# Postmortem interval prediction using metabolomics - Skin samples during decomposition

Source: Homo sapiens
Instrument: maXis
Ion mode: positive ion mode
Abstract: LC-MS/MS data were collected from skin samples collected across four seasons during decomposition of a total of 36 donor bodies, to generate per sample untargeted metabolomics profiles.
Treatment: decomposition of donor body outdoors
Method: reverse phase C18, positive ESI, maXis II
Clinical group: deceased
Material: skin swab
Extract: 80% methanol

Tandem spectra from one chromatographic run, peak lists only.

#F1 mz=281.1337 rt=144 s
Mz:281.1359 int:100; Mz:279.0911 int:17; Mz:276.9953 int:7; Mz:265.1263 int:15; Mz:264.1318 int:7;
Mz:263.1972 int:8; Mz:263.0652 int:11; Mz:259.0188 int:12; Mz:249.0483 int:10; Mz:234.1200 int:8;
Mz:223.1349 int:7; Mz:221.1547 int:9; Mz:204.0477 int:11; Mz:204.0377 int:9; Mz:180.1078 int:8;
Mz:173.0894 int:8; Mz:166.0541 int:9; Mz:153.1342 int:9; Mz:141.0527 int:10; Mz:125.1033 int:7;
Mz:115.0683 int:9; Mz:97.1016 int:8

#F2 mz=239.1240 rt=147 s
Mz:205.1093 int:19; Mz:199.0403 int:12; Mz:178.0833 int:12; Mz:164.0657 int:13; Mz:163.0727 int:100;
Mz:125.8815 int:16; Mz:123.0498 int:11; Mz:117.0846 int:22; Mz:105.0317 int:36; Mz:105.0070 int:17

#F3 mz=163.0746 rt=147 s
Mz:105.0379 int:100

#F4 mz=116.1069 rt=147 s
Mz:116.1077 int:100; Mz:98.0985 int:14

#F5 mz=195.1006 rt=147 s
Mz:195.0985 int:100; Mz:151.1087 int:10; Mz:121.0593 int:8; Mz:107.0884 int:11; Mz:95.0754 int:6

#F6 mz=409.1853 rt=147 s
Mz:407.1894 int:100; Mz:407.1271 int:22; Mz:407.0619 int:8; Mz:391.1529 int:4; Mz:365.1200 int:4;
Mz:364.2544 int:5; Mz:358.2474 int:5; Mz:349.1753 int:12; Mz:339.2301 int:9; Mz:321.2059 int:4;
Mz:305.1712 int:4; Mz:278.1606 int:5; Mz:268.0771 int:7; Mz:268.0389 int:4; Mz:250.0599 int:4;
Mz:229.1245 int:6; Mz:221.0847 int:5; Mz:214.1233 int:4; Mz:201.1324 int:6; Mz:193.0764 int:4;
Mz:128.1072 int:4; Mz:124.0363 int:9

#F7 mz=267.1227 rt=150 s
Mz:265.1373 int:51; Mz:265.0014 int:35; Mz:251.0948 int:33; Mz:250.1205 int:57; Mz:250.0919 int:49;
Mz:249.1476 int:30; Mz:249.1122 int:100; Mz:248.1252 int:44; Mz:234.0868 int:35; Mz:225.0668 int:39;
Mz:215.0063 int:31; Mz:206.1000 int:29; Mz:205.0861 int:30; Mz:204.0824 int:32; Mz:199.0203 int:33;
Mz:174.0416 int:31; Mz:173.0640 int:37; Mz:167.0717 int:35; Mz:141.1286 int:43; Mz:133.1026 int:33;
Mz:129.0499 int:35; Mz:111.0752 int:47

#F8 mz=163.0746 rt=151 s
Mz:163.0779 int:100; Mz:147.0809 int:10; Mz:117.0728 int:9; Mz:107.0629 int:15; Mz:107.0435 int:4;
Mz:106.0367 int:13; Mz:105.0331 int:29; Mz:96.9882 int:12

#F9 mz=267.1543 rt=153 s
Mz:267.1528 int:100; Mz:265.2206 int:6; Mz:265.1449 int:4; Mz:251.1899 int:6; Mz:251.0860 int:7;
Mz:250.1039 int:6; Mz:249.1145 int:14; Mz:249.0520 int:5; Mz:243.0096 int:4; Mz:229.0319 int:7;
Mz:223.0700 int:4; Mz:213.1000 int:6; Mz:197.0148 int:3; Mz:187.1030 int:5; Mz:173.0736 int:6;
Mz:160.9931 int:6; Mz:151.0796 int:5; Mz:145.0681 int:6; Mz:123.1228 int:5; Mz:100.0745 int:5

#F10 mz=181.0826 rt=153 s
Mz:181.0844 int:100; Mz:179.0411 int:4; Mz:174.0473 int:11; Mz:165.0952 int:9; Mz:163.0756 int:7;
Mz:163.0532 int:13; Mz:163.0298 int:9; Mz:160.1830 int:2; Mz:159.9732 int:8; Mz:151.0242 int:11;
Mz:149.9881 int:13; Mz:137.0616 int:13; Mz:123.0365 int:8; Mz:119.0849 int:17; Mz:110.9786 int:11;
Mz:105.0269 int:9; Mz:91.0601 int:10

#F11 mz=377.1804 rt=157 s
Mz:375.1935 int:100; Mz:355.2030 int:78; Mz:333.1523 int:55; Mz:331.1921 int:59; Mz:313.0489 int:63;
Mz:312.1270 int:56; Mz:286.1277 int:58; Mz:273.0665 int:67; Mz:255.0913 int:87; Mz:233.0871 int:68;
Mz:195.1023 int:65; Mz:191.1011 int:55; Mz:191.0698 int:60; Mz:182.0869 int:73; Mz:181.0867 int:54;
Mz:181.0432 int:89; Mz:151.0397 int:98; Mz:150.0647 int:78; Mz:149.0659 int:70; Mz:149.0305 int:73;
Mz:147.0308 int:75; Mz:139.0414 int:54

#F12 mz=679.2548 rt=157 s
Mz:367.1399 int:4; Mz:366.1371 int:22; Mz:365.1341 int:100; Mz:365.0353 int:3; Mz:338.1115 int:17;
Mz:337.1046 int:67; Mz:243.1040 int:3

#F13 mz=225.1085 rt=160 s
Mz:225.1087 int:100; Mz:209.1516 int:10; Mz:207.1673 int:6; Mz:207.1228 int:5; Mz:207.0690 int:13;
Mz:196.0365 int:10; Mz:195.1358 int:7; Mz:192.9838 int:6; Mz:191.1454 int:7; Mz:189.1346 int:7;
Mz:189.0948 int:6; Mz:189.0176 int:8; Mz:179.0028 int:5; Mz:166.0997 int:14; Mz:150.1067 int:5;
Mz:149.1030 int:5; Mz:147.1151 int:9; Mz:143.1006 int:5; Mz:127.1148 int:10; Mz:123.0638 int:6;
Mz:121.0254 int:17; Mz:99.0418 int:6

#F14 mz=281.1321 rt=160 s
Mz:281.1298 int:100; Mz:279.1073 int:14; Mz:265.2372 int:12; Mz:265.1444 int:16; Mz:263.1042 int:8;
Mz:249.0539 int:9; Mz:247.2053 int:11; Mz:227.1729 int:8; Mz:219.1347 int:8; Mz:199.1712 int:19;
Mz:193.1493 int:8; Mz:181.1417 int:10; Mz:177.0559 int:12; Mz:163.1500 int:13; Mz:163.0769 int:8;
Mz:159.0862 int:10; Mz:158.0660 int:10; Mz:123.1069 int:10; Mz:108.0572 int:9; Mz:105.0376 int:11;
Mz:97.1000 int:12; Mz:93.0680 int:8

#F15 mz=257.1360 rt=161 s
Mz:257.1388 int:100; Mz:251.0465 int:29; Mz:241.1469 int:19; Mz:233.0404 int:15; Mz:216.0103 int:16;
Mz:215.0396 int:16; Mz:197.1160 int:18; Mz:181.0556 int:19; Mz:170.1041 int:27; Mz:163.0808 int:32;
Mz:163.0511 int:17; Mz:153.0906 int:18; Mz:149.0739 int:16; Mz:145.1062 int:16; Mz:143.1094 int:21;
Mz:141.0885 int:19; Mz:117.0861 int:17; Mz:117.0001 int:18; Mz:109.1048 int:18; Mz:103.0757 int:18;
Mz:99.0300 int:15; Mz:93.0746 int:22

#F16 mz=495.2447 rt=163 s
Mz:437.2438 int:65; Mz:338.0880 int:38; Mz:337.1050 int:90; Mz:323.1612 int:43; Mz:302.1589 int:43;
Mz:295.1264 int:38; Mz:283.1477 int:51; Mz:281.1375 int:50; Mz:279.0870 int:38; Mz:273.1038 int:58;
Mz:267.1555 int:100; Mz:261.1119 int:72; Mz:259.0993 int:40; Mz:253.1020 int:40; Mz:250.1163 int:48;
Mz:233.0739 int:35; Mz:219.0816 int:35; Mz:204.0716 int:46; Mz:181.0350 int:57; Mz:167.0752 int:41;
Mz:165.0483 int:35; Mz:163.0698 int:35

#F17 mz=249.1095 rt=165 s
Mz:249.1086 int:100; Mz:247.1351 int:11; Mz:237.0462 int:14; Mz:233.1233 int:10; Mz:233.0659 int:8;
Mz:219.0436 int:7; Mz:217.0892 int:15; Mz:215.1274 int:13; Mz:215.0564 int:17; Mz:195.1024 int:13;
Mz:190.1271 int:11; Mz:189.0647 int:14; Mz:174.0613 int:13; Mz:171.0639 int:16; Mz:170.0648 int:10;
Mz:109.0636 int:18

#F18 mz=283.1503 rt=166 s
Mz:281.1326 int:100; Mz:267.1666 int:12; Mz:265.2506 int:20; Mz:265.1352 int:25; Mz:264.2397 int:17;
Mz:264.1233 int:20; Mz:251.1052 int:16; Mz:249.1578 int:14; Mz:247.2409 int:20; Mz:247.1019 int:13;
Mz:237.0703 int:15; Mz:207.1064 int:12; Mz:203.0959 int:11; Mz:195.1770 int:11; Mz:189.1266 int:11;
Mz:179.0771 int:12; Mz:177.1567 int:12; Mz:177.1188 int:14; Mz:177.0560 int:11; Mz:168.0626 int:12;
Mz:121.0646 int:17; Mz:81.0670 int:16

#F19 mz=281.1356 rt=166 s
Mz:281.1361 int:100; Mz:265.2541 int:5; Mz:265.1338 int:4; Mz:265.0070 int:4; Mz:264.1367 int:4;
Mz:261.1042 int:4; Mz:258.0852 int:4; Mz:253.2568 int:4; Mz:205.1952 int:4; Mz:187.1078 int:6;
Mz:185.1908 int:3; Mz:179.0686 int:3; Mz:165.0868 int:4; Mz:163.1526 int:5; Mz:139.0806 int:4;
Mz:137.0637 int:4; Mz:135.1160 int:6; Mz:125.0952 int:3; Mz:125.0431 int:4; Mz:121.1049 int:4;
Mz:117.0896 int:4; Mz:95.0862 int:4

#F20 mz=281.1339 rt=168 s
Mz:281.1335 int:100; Mz:271.0694 int:13; Mz:265.1432 int:30; Mz:264.1227 int:15; Mz:263.2382 int:18;
Mz:262.1788 int:13; Mz:259.0327 int:12; Mz:247.1158 int:14; Mz:245.2278 int:12; Mz:225.1066 int:23;
Mz:211.1653 int:15; Mz:203.1373 int:12; Mz:189.1519 int:12; Mz:178.0582 int:19; Mz:169.1991 int:12;
Mz:165.0893 int:15; Mz:164.1349 int:17; Mz:164.0546 int:12; Mz:143.1029 int:19; Mz:135.1021 int:13;
Mz:131.0849 int:12; Mz:105.0246 int:18

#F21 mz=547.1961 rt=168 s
Mz:545.1830 int:5; Mz:390.2135 int:3; Mz:361.1401 int:3; Mz:339.1037 int:5; Mz:338.1158 int:11;
Mz:337.1002 int:100; Mz:295.1437 int:3; Mz:294.1542 int:3; Mz:292.1186 int:4; Mz:289.1257 int:3;
Mz:287.1501 int:3; Mz:287.1035 int:3; Mz:281.1389 int:3; Mz:268.0779 int:3; Mz:265.1127 int:8;
Mz:261.1000 int:3; Mz:237.1197 int:3; Mz:233.0758 int:23; Mz:203.0709 int:3; Mz:182.0506 int:3;
Mz:173.1389 int:3; Mz:129.0572 int:2

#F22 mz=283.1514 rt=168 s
Mz:283.1496 int:100; Mz:281.1471 int:7; Mz:281.0677 int:7; Mz:265.2637 int:10; Mz:265.1472 int:13;
Mz:249.1350 int:6; Mz:209.1939 int:10; Mz:199.1630 int:7; Mz:198.1841 int:7; Mz:187.1282 int:8;
Mz:183.0954 int:13; Mz:181.0411 int:8; Mz:178.1367 int:7; Mz:177.1634 int:7; Mz:135.1203 int:8;
Mz:125.0931 int:8; Mz:123.0310 int:10; Mz:121.0927 int:13; Mz:119.0895 int:7; Mz:115.0658 int:6;
Mz:109.1026 int:7; Mz:97.1010 int:8

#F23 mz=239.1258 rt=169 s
Mz:239.1224 int:87; Mz:223.1385 int:12; Mz:221.1111 int:20; Mz:215.0805 int:11; Mz:210.0806 int:13;
Mz:207.9883 int:10; Mz:205.0359 int:15; Mz:190.9994 int:11; Mz:180.1075 int:12; Mz:170.1202 int:11;
Mz:163.1133 int:12; Mz:163.0804 int:100; Mz:157.0606 int:20; Mz:141.0920 int:20; Mz:135.0642 int:19;
Mz:127.0722 int:25; Mz:126.0594 int:11; Mz:117.0898 int:9; Mz:109.0814 int:12; Mz:106.0381 int:12;
Mz:105.0293 int:27; Mz:101.0557 int:15

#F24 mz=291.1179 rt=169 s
Mz:291.1161 int:100; Mz:289.1345 int:15; Mz:287.1538 int:14; Mz:275.2263 int:10; Mz:269.0304 int:12;
Mz:251.0839 int:25; Mz:249.1183 int:15; Mz:241.0363 int:17; Mz:239.1514 int:13; Mz:233.0690 int:9;
Mz:213.1172 int:9; Mz:211.1289 int:15; Mz:205.1240 int:11; Mz:200.1192 int:14; Mz:197.0429 int:11;
Mz:181.0433 int:13; Mz:180.0136 int:14; Mz:161.1345 int:15; Mz:160.9929 int:9; Mz:151.0518 int:23;
Mz:143.0570 int:11; Mz:121.0412 int:14

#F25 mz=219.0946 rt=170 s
Mz:215.0165 int:10; Mz:204.0421 int:12; Mz:201.1124 int:51; Mz:201.0752 int:11; Mz:198.0140 int:10;
Mz:196.9909 int:12; Mz:185.1121 int:10; Mz:183.1059 int:25; Mz:183.0787 int:13; Mz:182.9690 int:11;
Mz:174.1236 int:10; Mz:173.1189 int:100; Mz:173.0940 int:25; Mz:173.0768 int:17; Mz:161.9783 int:10;
Mz:120.0907 int:10; Mz:110.1098 int:11; Mz:110.0888 int:12; Mz:109.0945 int:9; Mz:105.0349 int:38;
Mz:97.0240 int:11; Mz:95.0880 int:10

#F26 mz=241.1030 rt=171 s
Mz:241.1034 int:100; Mz:237.0546 int:7; Mz:225.1031 int:8; Mz:223.1638 int:8; Mz:223.1050 int:7;
Mz:220.0003 int:7; Mz:215.0148 int:8; Mz:207.1326 int:6; Mz:207.1128 int:10; Mz:200.1839 int:6;
Mz:195.0701 int:6; Mz:167.0948 int:6; Mz:165.0729 int:7; Mz:163.0941 int:6; Mz:163.0684 int:7;
Mz:162.1012 int:7; Mz:139.1035 int:8; Mz:133.0984 int:7; Mz:121.0689 int:9; Mz:113.9932 int:6;
Mz:101.0541 int:8; Mz:99.0452 int:10

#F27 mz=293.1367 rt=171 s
Mz:291.1644 int:50; Mz:291.1285 int:67; Mz:277.1770 int:73; Mz:277.0511 int:51; Mz:269.1323 int:42;
Mz:249.1135 int:50; Mz:247.1694 int:56; Mz:245.0870 int:77; Mz:221.1214 int:58; Mz:192.0260 int:53;
Mz:191.0697 int:49; Mz:189.0443 int:78; Mz:169.0495 int:78; Mz:167.0619 int:61; Mz:161.0544 int:100;
Mz:153.0553 int:51; Mz:151.0536 int:44; Mz:141.0782 int:43; Mz:131.0831 int:76; Mz:105.0693 int:92;
Mz:105.0150 int:51; Mz:99.0679 int:61

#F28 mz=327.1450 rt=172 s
Mz:327.1418 int:41; Mz:325.1693 int:44; Mz:309.1815 int:11; Mz:308.1870 int:12; Mz:307.1410 int:19;
Mz:293.1901 int:11; Mz:291.1913 int:16; Mz:259.1025 int:13; Mz:251.0472 int:11; Mz:249.0948 int:11;
Mz:231.1058 int:14; Mz:224.1303 int:11; Mz:223.1379 int:11; Mz:210.1609 int:12; Mz:205.9570 int:11;
Mz:183.0904 int:11; Mz:181.0226 int:11; Mz:170.0510 int:88; Mz:169.0504 int:100; Mz:168.9985 int:11;
Mz:139.1107 int:16; Mz:139.0740 int:11

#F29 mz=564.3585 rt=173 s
Mz:548.3318 int:34; Mz:547.3258 int:26; Mz:498.1068 int:14; Mz:390.1120 int:16; Mz:353.1050 int:15;
Mz:338.0765 int:13; Mz:337.1099 int:100; Mz:337.0676 int:32; Mz:329.1962 int:14; Mz:321.1302 int:16;
Mz:291.0692 int:12; Mz:279.1292 int:16; Mz:261.0995 int:15; Mz:251.1273 int:30; Mz:251.1017 int:22;
Mz:249.1081 int:53; Mz:249.0636 int:15; Mz:235.1205 int:16; Mz:177.0701 int:16; Mz:133.0849 int:21;
Mz:132.1039 int:12; Mz:122.0985 int:13

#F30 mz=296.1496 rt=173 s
Mz:289.0311 int:21; Mz:279.1519 int:100; Mz:279.1224 int:22; Mz:277.1650 int:54; Mz:277.1146 int:23;
Mz:255.1157 int:21; Mz:248.1632 int:27; Mz:244.1497 int:21; Mz:239.2545 int:19; Mz:215.0213 int:34;
Mz:200.1485 int:20; Mz:199.0658 int:26; Mz:181.0476 int:27; Mz:177.1257 int:21; Mz:177.0929 int:24;
Mz:171.1102 int:28; Mz:161.1004 int:19; Mz:157.0622 int:21; Mz:155.1108 int:24; Mz:127.0691 int:21;
Mz:107.0821 int:26; Mz:97.0250 int:25

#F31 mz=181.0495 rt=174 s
Mz:181.0457 int:64; Mz:165.1443 int:4; Mz:164.1240 int:9; Mz:164.0554 int:3; Mz:163.1346 int:100;
Mz:163.0938 int:6; Mz:159.9622 int:11; Mz:152.0776 int:7; Mz:108.0739 int:4; Mz:107.0710 int:44;
Mz:101.0948 int:9; Mz:99.0435 int:9; Mz:97.0545 int:11

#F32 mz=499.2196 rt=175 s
Mz:339.1085 int:4; Mz:338.1060 int:14; Mz:337.1051 int:100; Mz:337.0402 int:7; Mz:267.1549 int:4;
Mz:185.1178 int:6; Mz:181.0502 int:3

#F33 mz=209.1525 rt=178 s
Mz:191.1462 int:79; Mz:191.1265 int:23; Mz:183.0625 int:23; Mz:165.1740 int:26; Mz:164.1499 int:26;
Mz:150.1428 int:23; Mz:149.0588 int:100; Mz:145.0906 int:22; Mz:145.0132 int:23; Mz:139.1155 int:40;
Mz:139.0798 int:32; Mz:133.0982 int:21; Mz:133.0763 int:23; Mz:128.1042 int:21; Mz:127.1138 int:39;
Mz:123.0832 int:75; Mz:109.0962 int:29; Mz:109.0667 int:28; Mz:106.0603 int:38; Mz:105.0712 int:38;
Mz:105.0353 int:92; Mz:93.0736 int:23

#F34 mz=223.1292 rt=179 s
Mz:223.1290 int:100; Mz:220.2099 int:5; Mz:213.0184 int:5; Mz:207.1471 int:4; Mz:206.1082 int:5;
Mz:163.1012 int:6; Mz:160.0905 int:6; Mz:151.1546 int:5; Mz:149.0914 int:5; Mz:99.0482 int:7

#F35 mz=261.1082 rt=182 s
Mz:261.1056 int:100; Mz:259.0403 int:3; Mz:258.1474 int:4; Mz:245.1348 int:7; Mz:243.1585 int:3;
Mz:243.1179 int:6; Mz:227.1580 int:3; Mz:227.1381 int:4; Mz:215.1361 int:3; Mz:207.0937 int:2;
Mz:204.1406 int:4; Mz:201.0534 int:3; Mz:193.1215 int:4; Mz:183.1004 int:4; Mz:172.9442 int:5;
Mz:151.1075 int:4; Mz:133.9133 int:5; Mz:131.0872 int:2; Mz:128.1132 int:5; Mz:109.0853 int:5;
Mz:107.0874 int:6; Mz:100.0512 int:3

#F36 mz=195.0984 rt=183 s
Mz:195.0959 int:100; Mz:177.1320 int:5; Mz:177.0797 int:9; Mz:168.0813 int:4; Mz:164.0298 int:4;
Mz:137.0851 int:10; Mz:136.1127 int:8; Mz:122.0807 int:12; Mz:91.0570 int:10

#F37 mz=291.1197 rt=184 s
Mz:291.1183 int:100; Mz:289.1302 int:4; Mz:289.0976 int:6; Mz:285.0646 int:5; Mz:263.0913 int:4;
Mz:257.1523 int:5; Mz:257.1259 int:5; Mz:255.1497 int:5; Mz:229.1471 int:5; Mz:216.1388 int:5;
Mz:215.1291 int:4; Mz:207.0403 int:5; Mz:205.1228 int:6; Mz:203.0943 int:6; Mz:175.1391 int:5;
Mz:171.1065 int:5; Mz:168.1274 int:6; Mz:165.0999 int:5; Mz:163.1052 int:5; Mz:160.1204 int:4;
Mz:157.0959 int:6; Mz:105.0317 int:5

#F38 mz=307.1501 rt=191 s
Mz:307.1471 int:100; Mz:305.3360 int:2; Mz:305.2457 int:5; Mz:305.2210 int:3; Mz:305.1433 int:5;
Mz:295.0974 int:3; Mz:291.1367 int:3; Mz:285.0774 int:3; Mz:283.0258 int:4; Mz:271.0965 int:2;
Mz:256.9789 int:3; Mz:253.2972 int:3; Mz:253.0709 int:5; Mz:229.0862 int:2; Mz:204.0674 int:3;
Mz:189.0373 int:2; Mz:173.0336 int:2; Mz:172.1193 int:3; Mz:147.1148 int:3; Mz:145.0508 int:3;
Mz:137.0902 int:2; Mz:95.0477 int:3

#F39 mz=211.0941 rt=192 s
Mz:211.0938 int:80; Mz:197.0091 int:8; Mz:194.9992 int:4; Mz:193.1165 int:5; Mz:193.0885 int:8;
Mz:179.0011 int:8; Mz:162.9931 int:7; Mz:161.9902 int:7; Mz:153.0547 int:7; Mz:150.0561 int:13;
Mz:150.0187 int:8; Mz:149.0589 int:100; Mz:148.9445 int:7; Mz:143.1231 int:7; Mz:126.1000 int:2;
Mz:123.0406 int:6; Mz:109.0941 int:9; Mz:107.0487 int:11; Mz:105.0284 int:18

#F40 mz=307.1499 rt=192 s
Mz:307.1544 int:100; Mz:305.1460 int:13; Mz:305.1151 int:7; Mz:290.1447 int:8; Mz:285.1084 int:9;
Mz:277.1077 int:7; Mz:271.1744 int:10; Mz:249.1012 int:6; Mz:246.1017 int:6; Mz:241.0583 int:7;
Mz:219.0967 int:5; Mz:201.1079 int:6; Mz:200.9744 int:6; Mz:190.1156 int:7; Mz:182.1268 int:7;
Mz:174.0768 int:6; Mz:166.0859 int:7; Mz:158.9844 int:7; Mz:153.1300 int:7; Mz:153.0466 int:9;
Mz:149.0708 int:8; Mz:134.0869 int:8

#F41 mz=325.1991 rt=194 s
Mz:325.1978 int:100; Mz:323.1771 int:16; Mz:323.1425 int:11; Mz:323.1184 int:9; Mz:309.1939 int:7;
Mz:307.1942 int:7; Mz:290.1376 int:8; Mz:285.2035 int:9; Mz:279.1352 int:9; Mz:265.2564 int:7;
Mz:249.1503 int:17; Mz:247.2512 int:9; Mz:246.0836 int:6; Mz:234.1245 int:6; Mz:207.1440 int:9;
Mz:183.0664 int:6; Mz:177.1286 int:7; Mz:169.0533 int:8; Mz:130.0981 int:8; Mz:123.0469 int:6;
Mz:121.0659 int:7; Mz:95.0496 int:6

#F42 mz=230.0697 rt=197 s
Mz:230.0697 int:99; Mz:226.0657 int:5; Mz:225.0540 int:13; Mz:216.0170 int:14; Mz:215.0186 int:82;
Mz:213.0989 int:9; Mz:212.0996 int:38; Mz:211.1279 int:5; Mz:207.0595 int:20; Mz:202.0125 int:5;
Mz:197.0076 int:42; Mz:185.0301 int:5; Mz:181.0372 int:21; Mz:179.0025 int:17; Mz:163.0241 int:15;
Mz:160.9842 int:20; Mz:150.0644 int:32; Mz:149.0599 int:19; Mz:144.9827 int:4; Mz:111.0743 int:7;
Mz:106.0235 int:14; Mz:105.0333 int:100

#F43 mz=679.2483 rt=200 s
Mz:368.2136 int:2; Mz:367.2015 int:8; Mz:367.1418 int:5; Mz:366.1340 int:18; Mz:365.1944 int:8;
Mz:365.1331 int:100; Mz:365.0308 int:4; Mz:363.1456 int:2; Mz:339.0985 int:4; Mz:338.1108 int:9;
Mz:337.1976 int:3; Mz:337.1025 int:51; Mz:335.1913 int:5; Mz:305.1183 int:2

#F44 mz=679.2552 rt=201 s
Mz:367.2151 int:6; Mz:367.1400 int:2; Mz:366.1359 int:23; Mz:366.0824 int:6; Mz:365.1336 int:100;
Mz:351.1941 int:2; Mz:339.1140 int:3; Mz:338.1047 int:14; Mz:337.1926 int:2; Mz:337.1581 int:3;
Mz:337.1040 int:41; Mz:335.1848 int:5; Mz:335.1511 int:2; Mz:267.0860 int:2; Mz:259.0805 int:2

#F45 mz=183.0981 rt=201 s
Mz:183.0980 int:100; Mz:177.9756 int:8; Mz:167.0947 int:10; Mz:165.0903 int:8; Mz:161.0250 int:12;
Mz:159.9704 int:15; Mz:150.9958 int:8; Mz:137.1358 int:10; Mz:109.0960 int:10; Mz:106.0444 int:8

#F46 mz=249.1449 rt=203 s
Mz:249.1436 int:100; Mz:237.0333 int:2; Mz:234.0701 int:4; Mz:233.0133 int:4; Mz:231.1188 int:3;
Mz:227.1103 int:1; Mz:227.0659 int:3; Mz:215.0200 int:4; Mz:209.0741 int:3; Mz:204.0513 int:5;
Mz:202.0815 int:1; Mz:197.0041 int:3; Mz:188.0728 int:4; Mz:171.0818 int:4; Mz:161.1201 int:3;
Mz:127.1082 int:4; Mz:111.0722 int:4; Mz:105.0192 int:4

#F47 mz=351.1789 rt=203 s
Mz:351.1830 int:100; Mz:349.1837 int:26; Mz:349.1115 int:11; Mz:333.2030 int:8; Mz:314.1321 int:8;
Mz:312.2164 int:6; Mz:293.1147 int:10; Mz:289.0481 int:7; Mz:277.1279 int:7; Mz:277.1009 int:11;
Mz:245.0708 int:7; Mz:237.1116 int:6; Mz:236.1005 int:8; Mz:235.0947 int:37; Mz:235.0622 int:19;
Mz:197.0697 int:8; Mz:195.0440 int:6; Mz:167.0545 int:6; Mz:165.0527 int:11; Mz:140.0750 int:7;
Mz:125.0558 int:6; Mz:95.0507 int:8

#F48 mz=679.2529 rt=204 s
Mz:367.1862 int:5; Mz:367.1252 int:2; Mz:366.1389 int:24; Mz:366.0851 int:3; Mz:365.1950 int:3;
Mz:365.1357 int:100; Mz:365.0594 int:5; Mz:363.1613 int:2; Mz:352.1719 int:3; Mz:351.1982 int:7;
Mz:349.2063 int:2; Mz:338.1068 int:11; Mz:337.1041 int:46; Mz:335.1899 int:9; Mz:177.1150 int:2

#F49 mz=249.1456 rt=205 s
Mz:231.1495 int:55; Mz:223.0576 int:67; Mz:215.0168 int:59; Mz:204.0698 int:35; Mz:203.1084 int:100;
Mz:191.1070 int:94; Mz:189.0812 int:80; Mz:151.0784 int:97; Mz:119.0861 int:74

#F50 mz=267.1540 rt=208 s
Mz:265.2308 int:84; Mz:248.1286 int:68; Mz:245.0274 int:79; Mz:239.1518 int:94; Mz:233.1845 int:77;
Mz:215.0631 int:84; Mz:215.0214 int:83; Mz:209.0831 int:65; Mz:207.1696 int:77; Mz:205.1207 int:93;
Mz:199.1401 int:90; Mz:197.1050 int:76; Mz:196.9969 int:65; Mz:195.1642 int:59; Mz:195.0983 int:100;
Mz:191.1047 int:63; Mz:173.1025 int:83; Mz:167.0973 int:68; Mz:165.0880 int:75; Mz:143.1074 int:80;
Mz:135.1119 int:89; Mz:125.0537 int:61

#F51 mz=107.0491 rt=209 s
Mz:107.0775 int:15; Mz:107.0494 int:100; Mz:107.0264 int:23; Mz:106.0491 int:12

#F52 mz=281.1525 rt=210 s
Mz:279.1624 int:70; Mz:277.0977 int:29; Mz:265.2507 int:28; Mz:265.1801 int:26; Mz:265.1276 int:48;
Mz:247.2410 int:57; Mz:241.0744 int:53; Mz:239.1160 int:26; Mz:191.1043 int:30; Mz:187.1126 int:100;
Mz:185.0421 int:26; Mz:183.1414 int:34; Mz:176.1122 int:28; Mz:175.0704 int:29; Mz:169.2006 int:26;
Mz:159.1041 int:38; Mz:149.0869 int:45; Mz:147.0587 int:28; Mz:134.0733 int:27; Mz:107.0547 int:46;
Mz:105.0282 int:24; Mz:85.1031 int:34

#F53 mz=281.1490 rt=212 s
Mz:279.1543 int:81; Mz:271.1635 int:39; Mz:265.1466 int:41; Mz:263.2304 int:36; Mz:263.1776 int:38;
Mz:261.0766 int:32; Mz:259.0668 int:34; Mz:245.1555 int:31; Mz:223.1015 int:34; Mz:221.0302 int:30;
Mz:215.0199 int:40; Mz:205.1766 int:36; Mz:187.1113 int:100; Mz:167.0295 int:31; Mz:153.0559 int:35;
Mz:139.1099 int:31; Mz:135.1239 int:46; Mz:123.0839 int:40; Mz:107.0813 int:33; Mz:107.0481 int:100;
Mz:95.0830 int:35; Mz:93.0795 int:50

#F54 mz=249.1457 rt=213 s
Mz:249.1436 int:100; Mz:245.1024 int:3; Mz:245.0437 int:4; Mz:207.0906 int:4; Mz:201.1696 int:4;
Mz:179.0073 int:5; Mz:163.1100 int:4; Mz:155.0831 int:4; Mz:151.1140 int:4; Mz:137.0987 int:5;
Mz:129.0942 int:3; Mz:125.0983 int:3; Mz:125.0820 int:3; Mz:123.1166 int:4

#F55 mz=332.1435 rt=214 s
Mz:315.1133 int:10; Mz:313.2314 int:9; Mz:313.1541 int:17; Mz:312.9898 int:10; Mz:303.0298 int:9;
Mz:295.1167 int:9; Mz:289.1243 int:11; Mz:280.2150 int:9; Mz:279.1992 int:14; Mz:271.1515 int:10;
Mz:261.1035 int:12; Mz:181.0833 int:11; Mz:173.0682 int:9; Mz:167.0619 int:11; Mz:165.0551 int:15;
Mz:151.0943 int:21; Mz:150.0621 int:19; Mz:149.0611 int:100; Mz:149.0146 int:8; Mz:137.0663 int:11;
Mz:135.0728 int:14; Mz:113.0901 int:9

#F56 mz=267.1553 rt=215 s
Mz:265.2662 int:54; Mz:265.1482 int:100; Mz:251.1948 int:67; Mz:250.0667 int:65; Mz:249.1885 int:53;
Mz:249.1250 int:85; Mz:249.1050 int:61; Mz:247.9653 int:62; Mz:239.0007 int:61; Mz:233.0736 int:58;
Mz:231.8168 int:36; Mz:231.1900 int:75; Mz:230.1494 int:42; Mz:221.0710 int:57; Mz:205.1366 int:69;
Mz:197.1310 int:69; Mz:183.0980 int:92; Mz:155.1089 int:64; Mz:151.1134 int:90; Mz:119.0302 int:79

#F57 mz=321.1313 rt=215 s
Mz:321.1275 int:100; Mz:319.1534 int:20; Mz:319.1082 int:14; Mz:305.2051 int:16; Mz:305.1680 int:21;
Mz:303.1345 int:10; Mz:302.1812 int:12; Mz:259.0899 int:9; Mz:257.9753 int:13; Mz:245.2029 int:9;
Mz:245.1441 int:10; Mz:225.1664 int:12; Mz:218.1004 int:13; Mz:217.0288 int:13; Mz:193.1133 int:18;
Mz:185.1326 int:10; Mz:163.0366 int:17; Mz:159.0882 int:9; Mz:137.0907 int:14; Mz:132.0883 int:19;
Mz:127.0784 int:17; Mz:121.0500 int:12

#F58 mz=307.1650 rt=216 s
Mz:305.1240 int:63; Mz:291.1908 int:100; Mz:273.1491 int:46; Mz:251.1942 int:46; Mz:251.1578 int:45;
Mz:233.1602 int:45; Mz:218.0871 int:70; Mz:213.1344 int:98; Mz:207.1055 int:46; Mz:187.1091 int:96;
Mz:175.1157 int:55; Mz:173.0907 int:76; Mz:171.1177 int:48; Mz:171.0800 int:72; Mz:167.0688 int:46;
Mz:161.0969 int:44; Mz:159.0741 int:68; Mz:131.0487 int:66; Mz:111.0828 int:51; Mz:109.0639 int:45;
Mz:107.0724 int:77; Mz:105.0339 int:76

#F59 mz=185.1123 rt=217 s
Mz:185.1151 int:100; Mz:167.1192 int:7; Mz:164.1056 int:5; Mz:163.1149 int:15; Mz:161.1937 int:1;
Mz:145.0995 int:4; Mz:143.0899 int:4; Mz:141.0864 int:1; Mz:138.9307 int:4; Mz:131.0793 int:2;
Mz:125.0905 int:6; Mz:123.1128 int:3; Mz:105.0380 int:3; Mz:91.0546 int:6; Mz:83.0881 int:5

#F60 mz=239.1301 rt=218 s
Mz:235.0946 int:17; Mz:233.0696 int:15; Mz:223.1341 int:17; Mz:221.1511 int:23; Mz:214.9918 int:19;
Mz:212.9753 int:9; Mz:210.0893 int:25; Mz:203.1066 int:8; Mz:200.0122 int:7; Mz:195.1357 int:10;
Mz:164.0811 int:13; Mz:163.0727 int:100; Mz:137.0579 int:13; Mz:135.0836 int:19; Mz:123.1140 int:43;
Mz:123.0734 int:15; Mz:117.0863 int:22; Mz:109.1028 int:13; Mz:109.0794 int:19; Mz:106.0342 int:23;
Mz:105.0368 int:19; Mz:99.0381 int:20

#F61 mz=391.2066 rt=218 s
Mz:391.2099 int:100; Mz:389.1602 int:17; Mz:376.1922 int:10; Mz:375.2368 int:10; Mz:374.1916 int:12;
Mz:373.1945 int:30; Mz:373.1464 int:23; Mz:369.1187 int:14; Mz:339.1256 int:13; Mz:303.1570 int:12;
Mz:282.1332 int:14; Mz:271.0646 int:13; Mz:247.1310 int:16; Mz:241.1665 int:12; Mz:233.0754 int:27;
Mz:233.0357 int:14; Mz:223.1212 int:11; Mz:195.1017 int:23; Mz:193.0800 int:12; Mz:185.0799 int:10;
Mz:149.0279 int:11; Mz:141.0944 int:11

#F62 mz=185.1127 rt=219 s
Mz:185.1141 int:100; Mz:181.1154 int:12; Mz:167.0990 int:3; Mz:163.1119 int:13; Mz:145.0889 int:7;
Mz:139.1145 int:2; Mz:110.1027 int:11; Mz:109.0976 int:9; Mz:107.0540 int:8

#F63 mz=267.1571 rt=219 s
Mz:249.1499 int:78; Mz:232.1311 int:37; Mz:228.1863 int:41; Mz:227.1323 int:37; Mz:217.0809 int:48;
Mz:211.0385 int:47; Mz:207.1359 int:60; Mz:200.0915 int:78; Mz:197.1293 int:50; Mz:181.1236 int:55;
Mz:177.1296 int:52; Mz:163.1019 int:41; Mz:156.1164 int:56; Mz:155.0695 int:42; Mz:149.0997 int:60;
Mz:149.0495 int:36; Mz:141.0754 int:49; Mz:133.0332 int:37; Mz:118.0617 int:38; Mz:111.0942 int:65;
Mz:107.0852 int:79; Mz:95.0888 int:100
